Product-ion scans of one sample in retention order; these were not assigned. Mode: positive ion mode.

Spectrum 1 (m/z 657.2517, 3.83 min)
peak_mz,INTENSITY
155.0654,33
175.1042,29
181.0497,57
182.0550,28
184.0736,35
209.0787,29
210.0803,31
215.0742,29
219.1751,33
235.1058,31
248.7402,32
277.0926,28
311.1757,31
314.1566,33
315.1863,27
321.0900,28
329.1693,35
343.0988,100
360.1669,36
362.0179,32
363.2028,29
401.1115,27
465.2586,27
466.1209,34
492.2856,29
527.1812,36
546.3354,32
654.2168,39

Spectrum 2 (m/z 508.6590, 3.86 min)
peak_mz,INTENSITY
90.0658,26
117.0687,25
123.0805,26
133.0883,100
140.0665,29
143.1085,27
151.1055,30
190.9384,34
199.1254,26
211.1362,31
221.1396,31
222.1429,33
240.1005,28
243.1213,27
244.1558,41
254.1463,26
266.1827,27
274.1750,33
283.1781,35
287.1831,30
296.1971,44
353.3818,26
369.0912,26
415.0068,29
496.9765,44
498.4933,26
500.2748,33
502.6564,27

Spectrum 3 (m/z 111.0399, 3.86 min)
peak_mz,INTENSITY
79.0199,36
88.0248,100
96.0072,35

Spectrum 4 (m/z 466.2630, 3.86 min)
peak_mz,INTENSITY
99.0442,63
111.0775,44
117.0537,64
167.0700,50
189.1105,54
225.1067,49
227.1298,100
229.1272,51
241.1119,59
243.1163,45
245.1377,70
246.1585,46
261.1352,46
289.0796,50
307.1595,44
324.1930,53
327.0592,47
398.9379,56
413.2133,59
429.2815,48
431.0710,59
432.2181,43
447.2610,70
448.2405,42
449.2375,42
452.1918,42
464.1829,52
464.2614,44

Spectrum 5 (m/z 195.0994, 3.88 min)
peak_mz,INTENSITY
107.0769,47
116.0108,43
133.0813,43
136.0793,29
143.0348,19
176.0262,34
183.1953,48
195.1027,100

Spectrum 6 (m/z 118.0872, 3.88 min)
peak_mz,INTENSITY
109.4161,25
118.0865,100

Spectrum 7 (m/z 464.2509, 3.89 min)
peak_mz,INTENSITY
93.0713,30
122.0418,28
167.0701,32
179.0697,28
207.1459,30
215.1384,26
217.1463,38
221.1426,34
227.1280,51
227.1636,30
243.0855,30
259.1080,47
283.1548,45
367.2043,27
377.1823,34
387.2208,44
409.1636,31
410.2541,26
411.2019,51
412.2093,30
414.2096,26
429.2035,100
429.2517,36
430.2296,27
431.2394,31
432.2483,26
462.1552,26
462.2972,25

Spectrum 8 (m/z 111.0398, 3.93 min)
peak_mz,INTENSITY
88.0239,87
90.0172,93
97.0285,100
99.0125,100

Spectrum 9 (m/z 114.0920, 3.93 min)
peak_mz,INTENSITY
94.0480,22
114.0909,100

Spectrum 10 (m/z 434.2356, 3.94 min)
peak_mz,INTENSITY
102.0702,74
124.0793,75
129.0688,78
133.0858,100
138.0995,76
155.1049,56
177.1170,66
212.0499,60
213.1194,68
217.0816,58
236.1310,54
239.1464,74
261.1116,58
263.1200,60
279.2277,55
285.1653,64
294.8881,59
303.1830,57
305.6978,86
307.0409,63
319.0981,55
372.8395,60
379.1807,57
385.1265,55
398.9219,57
399.1443,57
417.2495,60
419.2698,55

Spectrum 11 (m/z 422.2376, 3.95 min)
peak_mz,INTENSITY
97.1002,46
99.0481,49
101.0604,41
110.0741,41
123.0827,54
125.0978,43
143.0704,51
156.1192,46
159.0991,51
209.0787,51
213.1127,43
217.1079,68
217.1423,47
224.1473,38
227.1231,44
228.1352,40
229.1392,55
231.1182,100
245.1449,49
259.0886,42
296.9639,39
369.1848,46
372.2870,40
387.2037,91
402.1645,40
402.2588,46
405.2134,42
412.2372,43

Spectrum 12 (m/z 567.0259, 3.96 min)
peak_mz,INTENSITY
87.0446,55
89.0585,64
124.0794,80
131.0753,41
133.0889,100
155.1003,38
177.1161,37
186.1207,57
221.1365,73
233.1771,35
253.0762,44
277.1819,39
309.0646,37
317.6863,35
321.1291,41
325.1592,41
355.1172,37
375.2194,41
384.1908,37
384.2454,36
411.2328,37
451.2368,35
451.8536,34
459.2789,37
485.2842,34
508.0793,35
562.2055,45
563.3232,35

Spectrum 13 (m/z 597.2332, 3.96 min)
peak_mz,INTENSITY
127.0688,46
133.0847,92
135.0792,48
156.0820,52
162.0615,46
178.1159,70
181.1265,61
193.0704,53
203.1510,50
217.1666,46
226.1069,46
227.1244,50
267.0655,59
295.0588,51
323.0921,47
337.1811,49
368.0988,53
385.1255,47
415.2254,83
416.0603,48
455.0751,61
530.7427,55
539.2999,48
543.2960,48
576.3064,46
593.3727,59
595.3412,100
595.3770,67

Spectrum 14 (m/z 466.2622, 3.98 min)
peak_mz,INTENSITY
109.0358,30
121.0380,32
127.0779,33
139.0510,38
140.0524,30
147.1148,36
153.0963,33
166.0541,42
173.1159,48
193.0898,36
205.1251,42
213.1398,38
225.1366,32
229.1504,32
245.1391,43
251.2958,31
265.1411,32
267.0884,33
291.1281,38
308.0137,37
336.7069,39
347.1760,32
360.1896,33
385.2203,35
409.2318,40
431.2222,100
433.2448,30
458.7723,37

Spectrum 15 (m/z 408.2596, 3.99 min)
peak_mz,INTENSITY
82.9451,56
85.0384,38
97.1011,52
99.0462,35
125.0956,48
157.0837,35
160.1364,35
171.1064,44
181.0516,35
189.1280,43
203.1282,82
204.1326,37
206.0172,35
206.1371,35
213.1133,80
218.1492,42
228.1623,58
231.1221,100
245.1496,50
279.2444,41
280.1687,46
315.1721,36
345.1379,42
355.2144,38
362.9982,36
373.2201,66
380.2461,44
393.2368,63

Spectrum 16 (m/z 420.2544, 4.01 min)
peak_mz,INTENSITY
83.0502,58
107.0851,41
109.1002,45
135.0978,41
143.0895,58
149.0598,50
153.0938,62
163.1491,44
165.0973,74
165.1203,69
167.0777,52
187.0766,45
215.0712,50
217.1081,100
227.1312,69
247.1594,45
258.1839,63
269.1782,88
308.1078,45
309.1101,61
333.0870,45
349.2496,41
369.1829,50
400.2373,42
400.2771,52
401.1566,52
401.2322,46
404.2323,59

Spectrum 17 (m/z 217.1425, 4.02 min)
peak_mz,INTENSITY
111.0607,37
111.1173,57
129.0846,35
130.9843,27
153.1306,100
163.1135,45
181.0891,33
181.1149,46
183.1037,53
193.0510,62
199.0521,5
199.1292,37
199.8972,9
206.9541,11

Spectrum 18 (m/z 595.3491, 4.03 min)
peak_mz,INTENSITY
92.8642,47
109.0296,49
112.0518,46
123.0739,53
189.1706,53
191.0739,52
192.0745,51
201.0315,47
233.0800,41
249.1417,43
256.1213,55
263.0845,53
283.1580,42
301.0028,59
309.1835,100
322.1808,45
368.1789,43
369.1637,49
379.1459,45
385.1266,43
400.0901,48
417.1518,45
435.3077,47
464.2685,55
506.2774,53
529.2187,54
590.5385,57
593.2673,53

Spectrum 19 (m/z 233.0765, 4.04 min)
peak_mz,INTENSITY
119.0841,28
125.0912,40
143.0823,40
157.1144,28
194.0689,40
197.0825,20
217.1110,41
233.0745,100

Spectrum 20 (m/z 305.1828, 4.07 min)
peak_mz,INTENSITY
113.0620,42
120.0863,32
132.9575,35
151.1153,40
155.1075,46
185.1458,26
187.1066,37
194.9978,28
196.9542,39
197.1970,59
204.0531,43
209.1219,40
228.1263,43
245.1506,100
245.1701,43
246.1511,41
249.2799,19
271.0013,46
286.1801,30
287.2506,27
289.1641,41

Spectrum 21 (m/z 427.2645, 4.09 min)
peak_mz,INTENSITY
108.0252,15
125.0935,12
133.1026,12
166.0515,15
175.0964,16
177.1225,18
183.1022,13
203.1426,14
213.0383,12
226.1250,15
249.1795,12
266.1730,12
278.2057,11
278.3118,14
306.1431,15
309.2326,15
342.2083,13
356.2353,16
385.1736,12
389.0576,13
393.2645,14
395.2506,14
399.8319,11
407.2357,12
408.9746,12
410.1091,12
425.2420,13
427.2675,100

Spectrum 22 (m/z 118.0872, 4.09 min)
peak_mz,INTENSITY
115.8609,12
118.0854,100

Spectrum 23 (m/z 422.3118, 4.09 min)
peak_mz,INTENSITY
95.0474,29
120.9899,28
136.1234,32
137.0899,32
147.1172,39
152.1042,34
173.1160,31
184.1166,36
195.1378,36
229.1441,90
245.1292,32
247.1595,29
269.1729,100
270.1769,46
278.2157,29
289.1811,31
294.0798,38
295.2264,36
305.8232,31
331.1128,29
350.2647,38
351.2506,60
367.2071,33
369.2021,36
369.2621,73
401.0293,33
405.2243,31
420.2442,30

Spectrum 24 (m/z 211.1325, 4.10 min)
peak_mz,INTENSITY
77.0048,41
89.0611,59
97.9945,40
101.0285,55
101.9036,47
111.0440,34
131.0777,50
135.9634,36
149.0210,55
149.0630,100
149.0841,40
154.0842,47
155.1348,33
164.1613,50
170.0459,47
195.1255,67

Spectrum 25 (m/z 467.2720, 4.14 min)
peak_mz,INTENSITY
87.0438,28
95.0494,34
107.0851,24
121.0496,24
152.0772,27
157.1169,28
163.0831,26
172.1417,24
187.1393,27
190.1234,32
197.1216,24
199.1363,24
203.1398,29
209.0817,27
243.9478,27
252.1380,31
261.1087,41
266.1471,25
309.1662,29
317.1729,25
359.1227,23
415.1608,23
431.2593,30
435.1733,26
442.0740,24
449.2621,27
465.2764,24
467.2720,100

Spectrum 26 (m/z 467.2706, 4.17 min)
peak_mz,INTENSITY
89.0611,43
105.0724,55
109.1023,49
139.0520,34
151.0786,48
195.0977,46
203.1058,34
211.1247,46
213.1398,41
243.1536,52
251.1220,51
267.0949,38
267.1891,43
289.1608,41
291.1858,48
305.1699,35
351.1879,39
396.1238,46
397.2558,41
409.0710,35
414.2210,37
429.2322,39
431.2032,40
451.2371,54
459.2920,40
465.2321,50
465.2481,39
467.2749,100

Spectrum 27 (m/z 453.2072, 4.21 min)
peak_mz,INTENSITY
95.0940,35
110.0679,35
121.0402,40
151.0371,34
173.0950,28
192.0801,35
209.0702,33
209.1133,25
218.1551,35
235.0967,26
237.1281,34
239.1651,28
245.1363,37
256.1883,27
265.1026,36
265.1297,37
296.1185,43
309.1627,42
315.1970,34
325.1459,29
335.2021,35
341.1059,35
357.2040,30
388.1915,26
403.2778,29
427.1384,33
450.7347,30
451.2645,100

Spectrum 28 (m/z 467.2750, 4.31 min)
peak_mz,INTENSITY
89.0611,45
133.0697,58
135.1139,50
139.1082,61
140.0676,63
177.1091,67
183.1198,56
193.1173,54
209.0499,42
209.1419,45
245.1476,57
251.1633,52
255.1709,48
265.1748,50
281.1377,48
287.1291,83
313.0757,46
331.2174,43
351.1728,43
382.9644,50
404.1842,55
405.1960,47
409.0949,60
429.1372,48
431.2468,100
443.1946,59
465.2688,46
465.3142,43

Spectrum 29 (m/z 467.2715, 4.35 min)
peak_mz,INTENSITY
109.1002,50
114.0535,37
121.0380,47
125.0601,48
137.0550,39
187.0903,35
191.1500,30
219.1192,40
221.1573,44
229.8138,57
247.1782,34
282.2022,28
313.1708,37
330.2054,48
376.2137,32
393.2605,42
395.2380,35
399.2318,36
407.2396,54
409.2600,28
420.2312,37
430.2377,40
433.2107,45
447.0450,54
451.2961,32
464.2772,30
465.2487,36
467.2674,100

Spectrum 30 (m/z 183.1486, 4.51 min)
peak_mz,INTENSITY
93.0674,24
100.0418,25
156.1388,100
156.1689,11
160.0810,50
161.0407,18
165.1228,12
177.9832,30

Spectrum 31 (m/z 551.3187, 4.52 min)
peak_mz,INTENSITY
89.0587,92
99.0461,71
103.0767,66
129.0914,71
131.9735,70
147.1186,74
159.0765,100
191.1471,90
192.0579,86
196.1319,69
202.1378,83
221.1436,92
233.0860,100
234.1434,71
250.1058,68
252.1788,79
262.2242,91
268.1223,73
296.7001,91
308.2194,75
324.1534,74
328.0844,68
362.2182,79
439.0860,74
487.2611,77
513.2927,86
532.2916,68
548.3024,68

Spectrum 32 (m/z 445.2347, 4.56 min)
peak_mz,INTENSITY
95.0513,49
113.0980,59
127.1115,65
133.1019,57
149.0598,51
149.1326,61
167.0906,55
167.1086,43
173.1212,51
183.9602,76
187.1447,46
211.0726,42
220.0796,53
227.1245,100
231.1448,57
239.1250,43
255.1630,55
293.1089,66
337.1630,51
342.7048,42
367.4242,50
392.2519,46
393.2053,47
403.3176,43
410.2338,43
411.2715,56
428.2443,54
445.2395,48

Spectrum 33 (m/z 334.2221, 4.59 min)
peak_mz,INTENSITY
113.0684,49
129.0937,26
130.9866,34
133.1042,45
137.0224,38
143.1038,47
144.1043,60
149.0574,45
150.0598,58
154.0842,47
157.0870,64
175.0937,45
186.9951,38
199.0999,42
207.8303,56
219.0898,42
222.0718,46
227.1246,36
253.1744,35
271.1617,27
289.1236,35
289.9659,44
292.8266,27
297.0257,33
297.1936,42
299.1803,100
300.1827,46
317.1729,34

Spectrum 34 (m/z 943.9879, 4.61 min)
peak_mz,INTENSITY
133.0836,97
155.1001,94
189.1243,86
228.1293,67
241.0379,70
314.0968,70
333.1307,81
334.0820,83
350.1010,74
430.2090,72
441.1926,71
442.1367,71
442.7849,78
448.2313,80
463.2627,74
501.0534,68
512.8339,83
527.0901,68
536.2853,83
563.0405,75
580.0688,83
628.5221,71
629.2699,91
665.3334,100
669.3904,93
757.3010,78
910.2370,67
943.9871,100

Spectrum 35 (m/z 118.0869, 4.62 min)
peak_mz,INTENSITY
92.9716,27
118.0869,100

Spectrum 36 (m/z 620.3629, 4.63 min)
peak_mz,INTENSITY
87.0484,61
89.0593,50
95.0475,46
124.0795,57
167.1087,45
177.1093,50
188.1305,49
189.1107,100
193.0070,46
193.0844,58
196.0848,58
227.1312,49
232.1252,65
245.1292,58
314.1603,50
324.8808,64
325.1926,56
337.1011,61
345.2157,68
364.9592,84
372.2183,47
381.2471,56
430.2296,50
467.0401,48
476.0102,46
540.0255,54
565.4017,54
618.3765,73

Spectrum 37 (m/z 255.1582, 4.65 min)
peak_mz,INTENSITY
105.0378,19
106.1143,37
109.0649,35
115.0748,26
136.0816,58
149.1423,50
151.1490,37
175.1456,46
191.0620,35
193.1616,47
194.9839,25
195.1395,100
196.1441,39
219.2193,48
236.1005,30
239.1466,32
240.1283,7
246.1136,36
255.1619,79

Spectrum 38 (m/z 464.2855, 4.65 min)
peak_mz,INTENSITY
89.0649,33
95.0843,23
146.0558,35
189.1138,30
195.1021,26
201.1641,26
210.1552,25
226.9688,26
227.1228,23
241.1410,60
243.1412,26
245.1399,24
246.1406,29
250.1752,31
260.1604,33
261.8061,23
285.1520,30
295.1443,25
296.1766,28
399.2080,25
401.1606,25
402.2523,25
412.1567,27
428.2813,27
429.2479,100
431.2632,25
439.0405,25
449.2587,25

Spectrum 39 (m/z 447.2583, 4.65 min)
peak_mz,INTENSITY
129.0598,42
139.0497,60
170.1133,46
171.1052,50
185.1187,56
203.1382,44
208.8805,57
209.1593,53
223.0950,43
223.1277,50
228.1293,47
241.1437,100
245.1358,45
246.1354,53
250.9367,43
253.1016,55
253.1870,50
290.1080,45
301.1133,54
328.1639,58
344.2190,49
389.0849,59
395.2183,47
399.2716,50
413.2026,53
429.2480,64
431.3063,46
445.2536,46

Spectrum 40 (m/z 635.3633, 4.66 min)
peak_mz,INTENSITY
89.0590,73
115.0748,37
117.0902,76
124.0781,46
133.0866,100
146.0966,45
146.1158,53
155.0993,78
164.1052,40
176.1026,35
177.1132,61
180.1087,39
221.1382,83
243.1472,36
267.1696,36
281.9250,40
285.8372,45
287.2202,36
330.7330,40
336.2182,37
353.2324,40
366.2248,45
372.2296,37
394.7402,45
397.2324,47
503.3164,36
615.8082,52
635.3552,42

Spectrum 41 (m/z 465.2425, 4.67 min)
peak_mz,INTENSITY
99.0442,35
105.0724,28
111.0859,29
121.1036,46
133.0640,63
135.0724,28
146.0870,45
150.1004,27
163.1046,28
189.1160,31
203.1284,39
207.0200,33
217.1403,27
249.1128,46
259.1559,43
267.1733,30
277.1357,30
299.1434,32
317.1198,32
399.8239,28
411.2249,32
427.2123,29
427.2452,31
429.1803,51
429.2459,68
448.3700,32
463.2605,75
465.2470,100

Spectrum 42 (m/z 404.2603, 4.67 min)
peak_mz,INTENSITY
99.0462,66
121.0380,35
121.0995,50
125.0934,38
166.0976,56
167.1060,42
188.1285,100
217.1374,41
223.1397,46
234.1831,51
235.1668,38
238.1301,38
242.0049,40
249.1167,38
261.0026,51
275.1140,59
282.3224,34
293.0613,41
302.1975,38
303.1936,38
309.2081,41
334.9255,60
343.1908,47
360.2235,35
364.2568,37
369.2188,48
400.9297,35
404.2581,39

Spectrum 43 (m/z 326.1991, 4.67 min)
peak_mz,INTENSITY
99.0460,52
107.0851,100
125.0957,39
131.0845,45
137.0573,45
143.1038,36
147.0786,30
147.1196,37
149.0622,48
159.1242,33
228.9076,41
242.1131,25
269.1293,30
275.2031,42
279.1116,34
285.3030,15
291.1925,40
295.0999,50
309.2185,39
324.2422,44
326.2020,43

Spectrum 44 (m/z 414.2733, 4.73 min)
peak_mz,INTENSITY
99.0443,33
118.0798,34
119.0843,39
172.1419,30
175.1071,35
176.1503,32
181.0599,32
193.1259,40
205.0456,38
211.1353,100
212.1342,29
221.0512,44
274.1425,28
281.2115,29
282.9578,31
284.9341,33
295.2232,32
310.8711,38
318.8182,29
352.1986,36
363.2563,29
376.2103,31
377.2830,41
379.2084,37
381.2494,58
395.2790,33
397.2487,31
410.1699,32

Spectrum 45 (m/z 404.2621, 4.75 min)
peak_mz,INTENSITY
97.1031,15
117.0709,12
126.1139,13
151.0738,15
152.1091,17
166.0977,12
168.0583,14
170.1055,11
184.1274,13
188.1278,100
189.1345,9
191.1501,10
206.1393,37
221.1574,14
242.2339,13
245.1665,11
256.1597,15
269.1294,11
275.1933,12
279.2047,13
314.0475,10
315.2676,11
339.1006,14
344.3003,10
352.2207,14
358.2188,17
386.2469,13
404.2645,88

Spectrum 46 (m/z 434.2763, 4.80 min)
peak_mz,INTENSITY
123.1137,55
125.0957,54
201.1472,86
204.0674,39
223.0832,43
227.1282,43
253.1112,46
256.8857,33
275.1306,53
285.1756,32
290.8841,45
293.8651,46
309.3585,29
317.1695,44
331.2213,58
340.2327,48
346.1397,43
351.2290,52
352.2170,41
364.2456,40
381.2393,49
390.2285,62
397.2646,45
399.2360,100
400.2415,29
418.9365,39
432.2566,44
432.3227,35

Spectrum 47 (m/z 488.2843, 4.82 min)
peak_mz,INTENSITY
80.0541,41
107.0893,35
124.0829,41
133.0860,46
151.1167,32
151.1569,46
167.1139,44
170.9935,32
171.0974,31
173.0873,36
204.9687,32
225.0234,37
228.1276,60
233.0651,34
245.1385,63
287.9587,31
301.1411,33
351.2291,49
353.2625,36
357.2537,34
357.7642,37
393.1307,33
399.2520,33
435.3248,36
448.8125,40
453.2534,100
471.1391,34
471.2168,32

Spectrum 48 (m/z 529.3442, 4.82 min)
peak_mz,INTENSITY
89.0631,23
100.0877,36
133.0827,22
139.0498,22
139.1084,28
155.1027,27
163.0807,26
163.1645,26
171.1391,20
185.7821,31
207.1346,26
245.0670,25
245.1283,26
247.1409,28
279.1982,21
301.2861,27
333.2143,25
337.2326,20
343.1395,25
352.1462,29
353.1841,21
395.4873,23
461.8477,23
477.2950,25
499.3819,21
500.2397,27
511.3271,28
529.3480,100

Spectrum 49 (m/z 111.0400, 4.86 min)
peak_mz,INTENSITY
78.0007,69
87.0058,65
92.9850,23
97.0317,57
99.0144,100
99.9008,23
100.0359,50

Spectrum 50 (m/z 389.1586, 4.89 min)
peak_mz,INTENSITY
102.0682,41
119.0842,44
133.0974,47
141.0754,47
148.0591,43
169.1165,50
211.1362,55
223.1337,70
250.1407,41
253.1396,46
263.2427,47
264.1143,69
273.1097,53
279.1548,48
300.2245,50
330.2126,56
333.1670,46
353.2307,47
355.2642,48
360.9862,43
367.6949,46
368.0838,63
371.2026,43
373.2440,49
375.1118,43
387.1425,43
387.1777,41
389.1587,100

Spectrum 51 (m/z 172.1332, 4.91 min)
peak_mz,INTENSITY
111.0816,100
114.0913,68
115.8565,57
137.9523,55
149.9590,81
157.0694,60
167.9498,71

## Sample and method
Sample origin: Homo sapiens
MS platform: maXis
Sample: time: week 5.5; clinical group: healthy; material: skin swab, Face; treatment: common beauty products applied; method: C18 positive ESI, maXis Q-TOF
Study: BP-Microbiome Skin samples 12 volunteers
